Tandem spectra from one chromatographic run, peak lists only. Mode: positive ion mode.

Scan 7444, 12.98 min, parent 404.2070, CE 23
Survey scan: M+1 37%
202.0777(1.000),
197.1371(0.229),
404.2104(0.200),
109.9647(0.195)

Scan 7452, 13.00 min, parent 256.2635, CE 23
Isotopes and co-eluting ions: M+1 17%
256.2633(1.000),
256.1855(0.008)

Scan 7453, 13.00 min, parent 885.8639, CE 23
598.5814(1.000),
584.5656(0.640),
615.5319(0.329),
601.5163(0.293),
570.5499(0.151),
612.5964(0.139),
593.5489(0.099),
579.5354(0.092),
202.0778(0.081),
629.5458(0.070)

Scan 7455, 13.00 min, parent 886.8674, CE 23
599.5847(1.000),
585.5695(0.506),
598.5822(0.415),
616.5358(0.310),
584.5667(0.272),
602.5184(0.260),
615.5331(0.170),
202.0777(0.164),
571.5537(0.147),
570.5500(0.087),
601.5169(0.085),
630.5517(0.079),
594.5516(0.078),
613.6027(0.077)

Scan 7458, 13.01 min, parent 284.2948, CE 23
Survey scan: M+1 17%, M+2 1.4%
284.2946(1.000),
202.0776(0.008)

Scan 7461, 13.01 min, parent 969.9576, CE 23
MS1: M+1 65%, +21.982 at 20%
102.1277(1.000),
885.7882(0.195),
202.0781(0.117),
103.1313(0.039),
246.8346(0.032),
803.2500(0.030),
336.9847(0.030),
259.2439(0.029),
176.0405(0.028),
123.1138(0.027),
168.1165(0.026)

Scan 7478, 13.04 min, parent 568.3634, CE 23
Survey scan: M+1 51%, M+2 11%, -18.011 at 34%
202.0779(1.000),
148.9801(0.201),
188.8608(0.193)

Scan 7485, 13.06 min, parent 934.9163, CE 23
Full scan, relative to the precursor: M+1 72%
102.1277(1.000),
202.0781(0.055)

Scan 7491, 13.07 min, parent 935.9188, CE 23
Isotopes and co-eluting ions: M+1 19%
102.1277(1.000),
103.1310(0.139),
202.0780(0.107),
453.1834(0.023),
360.0699(0.022),
723.9627(0.021),
220.1452(0.021),
107.9014(0.021),
374.9069(0.021),
497.2390(0.021)

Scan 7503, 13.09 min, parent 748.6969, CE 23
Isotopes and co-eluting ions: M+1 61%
202.0778(1.000),
369.3519(0.341),
184.0739(0.336),
83.9661(0.236),
550.2698(0.227),
696.5272(0.207),
451.3659(0.202),
104.1408(0.201),
696.8018(0.200),
375.8493(0.191),
226.8913(0.182)

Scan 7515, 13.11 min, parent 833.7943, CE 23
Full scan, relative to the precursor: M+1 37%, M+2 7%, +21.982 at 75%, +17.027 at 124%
355.0699(1.000),
102.1277(0.831),
356.0702(0.758),
202.0782(0.430),
299.0623(0.388),
239.0955(0.360),
357.0706(0.292),
300.0618(0.219),
747.4890(0.203),
416.0406(0.187),
430.0891(0.177),
221.0855(0.161),
281.0518(0.148),
565.5549(0.145),
107.9666(0.138),
562.6204(0.124),
743.0101(0.106),
302.2198(0.106),
159.0422(0.098)

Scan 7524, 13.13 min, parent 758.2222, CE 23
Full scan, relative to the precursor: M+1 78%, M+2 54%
299.0617(1.000),
429.0885(0.745),
503.1076(0.483),
355.0699(0.462),
359.0286(0.429),
415.0368(0.388),
281.0506(0.272),
239.0948(0.238),
221.0847(0.158),
202.0783(0.154),
167.0555(0.137),
184.0733(0.121),
758.2233(0.087),
295.1037(0.081),
225.0430(0.068),
149.0452(0.056),
369.1226(0.050),
203.0820(0.048),
276.0216(0.043),
303.3129(0.039),
94.8886(0.035),
307.1834(0.034),
320.1187(0.034),
203.9593(0.033)

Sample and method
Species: Homo sapiens
Instrument: Thermo Orbitrap Exploris 240
Sample: time: 24 hours post infection; material: cultured fibroblast cells; treatment: HCMV infection (TB40/E-GFP); strain: HFF-hTERT fibroblasts; sample source: Primary human fibroblast cells (HFF)
Dataset: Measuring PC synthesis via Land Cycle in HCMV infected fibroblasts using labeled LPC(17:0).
